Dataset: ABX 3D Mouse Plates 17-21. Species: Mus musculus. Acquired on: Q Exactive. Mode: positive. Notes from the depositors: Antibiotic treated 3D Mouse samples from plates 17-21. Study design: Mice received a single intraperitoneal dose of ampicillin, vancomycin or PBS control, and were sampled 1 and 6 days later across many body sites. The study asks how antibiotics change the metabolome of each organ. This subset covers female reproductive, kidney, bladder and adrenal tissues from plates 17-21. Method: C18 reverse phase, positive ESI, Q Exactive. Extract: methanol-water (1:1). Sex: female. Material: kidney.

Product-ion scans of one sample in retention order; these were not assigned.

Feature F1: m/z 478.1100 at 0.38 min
142.0862/6%
147.0223/15%
151.9834/17%
169.0591/3%
184.0974/5%
193.8132/4%
259.1107/5%
353.2869/3%
380.1309/100%
381.1342/7%
467.9820/3%
478.1053/5%

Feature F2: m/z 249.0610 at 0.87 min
74.0995/7%
166.0924/8%
203.9384/17%
208.9442/19%
226.9552/16%
249.0613/100%

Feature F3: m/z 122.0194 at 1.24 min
60.9869/3%
62.9294/1%
72.9374/1%
78.9974/5%
80.0496/1%
80.9452/2%
84.9596/4%
90.9477/1%
97.0077/20%
99.0033/4%
104.0088/3%
116.9660/2%
120.0233/2%
122.0193/100%

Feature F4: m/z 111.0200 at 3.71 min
55.9349/8%
69.9343/40%
70.9422/31%
70.9582/66%
87.0041/24%
88.0043/100%
88.9525/14%
88.9685/27%
89.0020/12%
90.9477/3%
97.0096/56%
98.0075/6%

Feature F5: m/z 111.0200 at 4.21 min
55.9349/9%
69.9343/31%
70.9421/22%
70.9582/64%
77.9989/6%
87.0041/24%
88.0043/100%
88.9526/9%
88.9684/21%
89.0021/19%
97.0096/43%
98.0070/7%

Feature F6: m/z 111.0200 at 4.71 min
55.9351/7%
69.9344/22%
70.9422/28%
70.9582/52%
72.9377/4%
77.9990/12%
87.0042/67%
88.0044/100%
88.9526/12%
88.9684/12%
89.0021/20%
96.0097/5%
97.0097/46%
98.0071/6%

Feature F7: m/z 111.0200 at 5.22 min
55.9349/6%
69.9344/19%
70.9422/35%
70.9582/36%
72.9375/5%
77.9990/17%
87.0042/100%
88.0044/88%
88.9526/10%
88.9685/12%
89.0021/18%
96.0096/9%
97.0097/35%
98.0074/7%

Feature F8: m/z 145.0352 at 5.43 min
62.9295/11%
84.9598/6%
97.0078/7%
103.9556/8%
104.0085/4%
120.9652/8%
121.9662/59%
122.0193/100%

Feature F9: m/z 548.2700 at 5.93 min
93.0699/7%
120.9662/38%
136.0890/7%
164.0083/13%
184.0734/100%
185.0767/34%
186.0780/46%
187.0800/11%
260.7420/7%
291.2480/7%
385.2755/8%
505.2320/10%

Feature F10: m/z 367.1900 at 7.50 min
116.9720/37%
116.9847/19%
131.0000/21%
145.0160/21%
158.9949/38%
170.9952/19%
173.0112/47%
174.9901/58%
177.0054/41%
189.0058/47%
285.1360/23%
303.1465/100%
321.1568/54%
339.1682/18%

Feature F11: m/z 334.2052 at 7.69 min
191.1565/4%
293.1785/54%
311.1888/100%
312.1925/12%
329.2005/5%

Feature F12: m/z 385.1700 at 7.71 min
140.9842/44%
167.0003/32%
170.9954/13%
174.9899/53%
184.0730/21%
185.0106/24%
189.0056/100%
191.0365/12%
203.0209/12%
205.0151/11%
209.0111/13%
211.0258/29%
215.0195/11%
385.1678/80%

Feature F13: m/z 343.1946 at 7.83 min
71.9400/2%
86.0966/3%
99.8820/2%
184.0736/25%
264.2685/9%
343.1939/100%

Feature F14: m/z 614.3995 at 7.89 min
55.9349/20%
71.9295/6%
72.9374/13%
90.9478/11%
113.9765/4%
128.9631/5%
151.9764/5%
275.0736/10%
277.0885/14%
278.0954/9%
295.0982/10%
332.1436/12%
334.1588/100%
335.1627/14%

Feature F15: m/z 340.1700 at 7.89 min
132.9957/17%
142.9801/15%
144.9958/14%
169.0321/17%
172.9909/27%
176.9852/49%
187.0056/28%
191.0010/100%
192.0036/14%
201.0217/18%
205.0164/29%
227.0371/33%
241.0540/28%
340.1663/19%

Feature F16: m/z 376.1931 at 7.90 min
90.9477/3%
331.1352/7%
333.1507/17%
334.1652/12%
335.1667/100%
336.1693/12%

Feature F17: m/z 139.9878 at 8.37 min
57.9353/17%
74.0967/9%
98.9613/9%
116.9719/100%
139.9879/4%

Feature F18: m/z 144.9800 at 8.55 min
62.9295/20%
103.9555/12%
120.9649/4%
121.9661/100%
144.9820/4%

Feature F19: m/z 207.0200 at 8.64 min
113.9636/4%
115.9641/100%
116.9718/4%
133.9746/24%
165.9910/5%
184.0014/10%

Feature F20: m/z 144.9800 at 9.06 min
62.9295/20%
103.9555/12%
120.9648/4%
121.9661/100%
144.9821/3%

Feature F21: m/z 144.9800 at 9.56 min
62.9294/18%
103.9556/10%
121.9661/100%
144.9822/4%

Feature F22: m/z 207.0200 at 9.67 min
115.9641/100%
116.9720/4%
133.9746/28%
165.9915/6%
184.0010/10%

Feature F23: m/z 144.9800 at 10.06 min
62.9294/21%
103.9555/12%
121.9661/100%

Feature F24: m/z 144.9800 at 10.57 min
62.9295/22%
103.9556/13%
121.9661/100%
144.9825/3%

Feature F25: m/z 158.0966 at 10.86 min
55.9532/5%
90.9769/33%
158.0965/100%

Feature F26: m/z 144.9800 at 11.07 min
62.9295/19%
103.9556/11%
121.9661/100%
144.9821/4%

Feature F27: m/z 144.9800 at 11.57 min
62.9295/18%
103.9555/12%
121.9662/100%
144.9822/5%

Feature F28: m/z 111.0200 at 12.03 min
55.9349/12%
69.9343/58%
70.9421/48%
70.9582/100%
72.9374/8%
77.9990/17%
87.0041/80%
88.0043/57%
88.9525/18%
88.9685/31%
89.0020/9%
90.9478/5%
96.0093/6%
97.0095/21%

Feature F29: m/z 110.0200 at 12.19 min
68.9629/5%
69.9343/27%
70.9421/5%
72.9374/6%
77.9990/21%
87.0041/100%
88.0043/9%
90.9478/3%
96.0093/9%
